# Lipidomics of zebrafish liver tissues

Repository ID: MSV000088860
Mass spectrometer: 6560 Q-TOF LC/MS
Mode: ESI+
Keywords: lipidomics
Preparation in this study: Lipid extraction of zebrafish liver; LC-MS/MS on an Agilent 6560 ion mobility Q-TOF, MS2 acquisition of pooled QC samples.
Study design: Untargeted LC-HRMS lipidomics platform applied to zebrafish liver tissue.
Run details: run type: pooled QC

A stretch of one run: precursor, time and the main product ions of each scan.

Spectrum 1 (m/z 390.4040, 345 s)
```text
> 60.0643 0.056
> 71.0839 0.080
> 91.0543 0.403
> 92.0581 0.375
> 100.1107 0.089
> 123.0787 0.066
> 149.0220 0.304
> 282.2779 0.045
> 296.3305 0.040
> 297.3363 0.136
> 298.3351 0.231
> 315.3432 0.022
> 390.3991 1.000
```

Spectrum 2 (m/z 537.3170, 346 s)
```text
> 133.0846 0.029
> 135.0790 0.103
> 175.1310 0.013
> 209.1165 0.035
> 314.0867 0.042
> 327.0724 0.046
> 397.1583 0.050
> 461.1379 0.064
> 467.2301 0.106
> 537.3126 1.000
```

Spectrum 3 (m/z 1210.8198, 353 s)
```text
> 259.1683 1.000
> 803.5449 0.363
> 860.5353 0.205
> 874.5208 0.097
> 1045.6368 0.098
> 1110.2913 0.338
> 1119.7152 0.041
> 1151.4204 0.148
> 1151.4962 0.258
> 1188.4432 0.194
> 1191.0536 0.120
```

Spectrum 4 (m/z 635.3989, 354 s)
```text
> 76.0732 0.071
> 133.0492 0.060
> 213.0066 0.136
> 250.1806 0.057
> 294.9505 0.082
> 471.2286 0.187
> 553.3893 1.000
> 554.3853 0.376
> 635.3990 0.073
```

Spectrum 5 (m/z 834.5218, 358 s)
```text
> 110.0176 0.198
> 184.0712 0.400
> 208.0329 0.147
> 236.1710 0.282
> 371.0965 0.213
> 649.5178 0.613
> 747.5052 0.107
> 752.5288 0.189
> 814.5211 0.095
> 815.5330 0.101
> 826.0532 0.177
> 826.5328 0.070
> 834.5123 1.000
```

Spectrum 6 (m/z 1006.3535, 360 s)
```text
> 86.0977 0.133
> 100.1117 1.000
> 402.3390 0.040
> 626.2503 0.116
> 780.3012 0.051
> 843.0633 0.061
> 843.5074 0.037
> 852.5449 0.079
> 911.5035 0.091
```

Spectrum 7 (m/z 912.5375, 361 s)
```text
> 62.9821 0.098
> 95.0498 0.313
> 149.0684 0.311
> 283.0197 0.793
> 283.0456 0.192
> 283.9207 0.074
> 295.1006 0.063
> 341.2952 0.161
> 355.0670 0.135
> 438.1988 0.057
> 651.5252 0.118
> 652.5348 0.138
> 670.4885 0.151
> 671.4946 0.091
> 701.8806 0.096
> 792.5479 0.153
> 793.4786 0.118
> 795.4902 0.054
> 827.5421 0.197
> 828.5350 0.070
> 852.5532 0.490
> 854.5602 1.000
> 912.5433 0.899
```

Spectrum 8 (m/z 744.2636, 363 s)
```text
> 73.0451 0.079
> 119.0836 0.212
> 184.0723 1.000
> 223.0621 0.128
> 251.1639 0.045
> 341.0169 0.427
> 342.0165 0.178
> 355.0678 0.493
> 356.0693 0.071
> 356.9211 0.067
> 400.9789 0.185
> 429.0891 0.129
> 430.0939 0.178
> 445.1144 0.054
> 549.4758 0.126
> 651.1414 0.102
```

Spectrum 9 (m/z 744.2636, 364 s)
```text
> 60.0820 0.316
> 184.0710 0.252
> 221.0838 0.654
> 221.1148 0.054
> 282.0528 0.208
> 295.1049 1.000
> 355.0738 0.443
> 371.0995 0.537
> 429.0852 0.433
> 431.0648 0.076
> 445.1164 0.196
> 489.0544 0.236
> 503.1093 0.603
> 504.1953 0.087
> 519.1422 0.462
> 554.9276 0.178
> 572.3680 0.081
> 615.5344 0.043
> 684.4681 0.092
> 744.2582 0.099
```

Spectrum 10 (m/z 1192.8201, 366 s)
```text
> 86.0960 0.364
> 139.0726 0.073
> 259.1700 0.310
> 743.4496 0.079
> 779.5417 0.063
> 802.5298 1.000
> 803.5338 0.171
> 804.5498 0.193
> 828.5469 0.154
> 841.5433 0.160
> 852.5471 0.054
> 861.5260 0.083
> 897.5897 0.167
> 1190.9731 0.051
> 1192.8206 0.060
```

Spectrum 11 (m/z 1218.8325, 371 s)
```text
> 520.0718 0.148
> 645.4910 0.031
> 740.1871 0.227
> 743.4607 0.242
> 745.4791 0.201
> 769.4783 0.236
> 803.5369 0.383
> 804.5483 0.231
> 805.5445 0.085
> 828.5519 1.000
> 829.5537 0.343
> 854.5571 0.150
```

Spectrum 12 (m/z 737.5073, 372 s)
```text
> 79.0528 0.177
> 131.0835 0.118
> 184.0726 0.906
> 201.1636 0.033
> 313.2706 0.190
> 436.2804 0.023
> 597.4296 0.036
> 597.4864 1.000
> 597.8456 0.038
```
